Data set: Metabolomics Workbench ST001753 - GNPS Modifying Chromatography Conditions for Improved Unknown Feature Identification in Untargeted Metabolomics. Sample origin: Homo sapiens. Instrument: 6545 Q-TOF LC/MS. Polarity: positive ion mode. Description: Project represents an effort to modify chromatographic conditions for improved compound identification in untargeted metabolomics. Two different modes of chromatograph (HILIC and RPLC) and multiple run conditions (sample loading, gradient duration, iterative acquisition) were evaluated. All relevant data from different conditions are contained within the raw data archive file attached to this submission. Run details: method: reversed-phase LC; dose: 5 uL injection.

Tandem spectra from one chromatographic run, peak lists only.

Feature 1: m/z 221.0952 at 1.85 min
44.049;73
56.048;1000
61.009;351
71.059;33
74.058;128
85.071;37
89.042;42
99.052;53
104.051;397

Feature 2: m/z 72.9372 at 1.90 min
42.034;153
43.018;533
44.993;128
45.034;714
55.054;925
55.934;673
56.049;391
57.058;179
58.040;172
72.937;1000

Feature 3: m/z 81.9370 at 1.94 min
40.987;1000
60.985;37
67.040;70
80.048;114
80.058;65

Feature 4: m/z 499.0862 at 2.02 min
124.035;109
196.975;58
219.094;125
236.019;120
251.979;136
264.992;81
271.089;96
324.002;1000
337.138;85
367.991;315

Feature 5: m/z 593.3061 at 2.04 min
176.066;555
440.032;66
459.989;92
461.904;87
462.107;69
462.212;1000
465.178;119
504.016;76
558.072;91
593.307;750

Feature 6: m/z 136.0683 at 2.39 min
53.939;43
79.942;104
81.019;61
85.952;42
91.054;1000
92.023;44
94.040;197
94.900;110
109.051;132
119.036;377

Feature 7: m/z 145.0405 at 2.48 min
41.039;92
44.980;505
58.996;306
65.039;49
73.011;1000
86.990;70
99.026;42

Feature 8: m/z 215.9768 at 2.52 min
70.066;78
97.077;1000
97.112;60
97.969;106
102.974;123
123.982;123
125.906;145
128.937;490

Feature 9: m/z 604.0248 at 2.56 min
129.102;159
248.988;300
294.104;1000
294.171;57
443.979;455
454.749;335
474.831;279
484.045;159
509.961;542
516.933;491

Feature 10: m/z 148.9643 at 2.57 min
55.935;211
56.942;466
61.040;406
88.952;322
92.900;1000
93.033;209
120.951;404
121.026;274
130.956;225
133.012;284

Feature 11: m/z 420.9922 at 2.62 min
84.961;738
98.099;377
116.067;450
197.035;384
199.993;373
224.033;688
296.982;765
335.972;312
362.669;1000
375.003;298

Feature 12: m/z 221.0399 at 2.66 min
84.960;808
130.062;525
135.055;553
144.916;341
160.074;385
160.910;408
174.992;490
175.032;1000
176.982;407
202.993;713

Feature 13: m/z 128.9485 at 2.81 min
52.948;424
55.935;1000
56.943;591
56.965;178
72.938;162
83.009;138
84.080;195
96.938;209
96.960;219
100.932;125

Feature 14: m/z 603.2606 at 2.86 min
129.101;359
226.119;290
244.129;126
336.018;83
355.165;137
373.169;328
449.109;188
546.265;135
585.263;91
603.261;1000

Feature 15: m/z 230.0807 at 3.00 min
84.078;376
84.961;548
124.043;563
146.058;328
156.887;737
156.981;314
170.058;751
171.148;506
182.932;1000
184.076;350

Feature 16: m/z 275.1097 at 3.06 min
84.081;392
98.977;220
115.005;393
121.027;222
147.048;83
149.972;134
186.054;198
196.034;1000
215.064;138
275.106;822

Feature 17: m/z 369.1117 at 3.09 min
67.977;56
81.992;62
120.075;34
160.038;315
186.017;43
204.028;1000
205.032;49
351.099;40

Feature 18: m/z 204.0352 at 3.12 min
55.981;77
56.965;194
65.965;112
67.981;1000
84.079;69
132.972;63
158.027;451
158.059;71
160.043;304
186.022;163

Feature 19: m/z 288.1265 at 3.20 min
85.028;1000
98.059;462
99.947;239
164.868;231
165.874;472
178.883;250
183.872;213
223.151;355
229.106;279
249.118;224

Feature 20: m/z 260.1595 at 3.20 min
84.079;764
110.070;688
123.080;1000
125.961;482
140.967;596
156.097;805
166.983;719
171.010;504
175.088;438
185.862;863

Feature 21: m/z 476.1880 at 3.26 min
122.051;394
171.111;217
216.111;883
330.990;183
363.165;1000
387.810;375
391.160;359
458.179;157
459.328;276
476.183;281

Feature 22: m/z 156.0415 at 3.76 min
51.940;1000
55.934;193
67.934;273
70.064;370
83.059;182
97.076;508
98.962;220
107.953;268
114.948;184
138.961;229

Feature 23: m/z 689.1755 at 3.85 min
485.088;1000
486.093;131
587.127;44
689.172;102

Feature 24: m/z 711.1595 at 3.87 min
125.098;47
227.077;83
249.060;248
485.074;101
506.056;80
507.071;78
508.023;74
599.884;42
625.987;44
711.155;1000

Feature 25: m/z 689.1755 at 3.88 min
344.166;511
344.227;44
459.089;72
485.087;1000
486.088;170
587.027;52
619.450;58

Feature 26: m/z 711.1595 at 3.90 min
148.100;1000
416.057;304
514.085;834
529.993;349
557.922;388
665.059;979
666.992;353
667.784;779
673.275;122
692.832;247

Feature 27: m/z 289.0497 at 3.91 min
45.035;570
145.085;557
154.959;441
156.014;535
186.092;452
188.983;528
198.020;734
202.868;1000
203.081;436
242.997;883

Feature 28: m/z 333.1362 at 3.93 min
101.072;475
110.070;625
155.048;733
167.078;908
172.040;640
174.036;590
185.112;696
187.977;1000
241.128;570
252.755;946

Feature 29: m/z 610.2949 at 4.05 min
222.083;457
316.104;198
355.068;1000
385.885;194
398.995;134
406.946;231
477.047;174
566.913;128
577.125;195
610.303;701

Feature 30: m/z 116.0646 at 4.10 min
44.993;110
45.034;42
51.940;34
55.054;47
55.935;1000
70.065;347
71.929;268
72.938;82
74.933;70
87.935;32
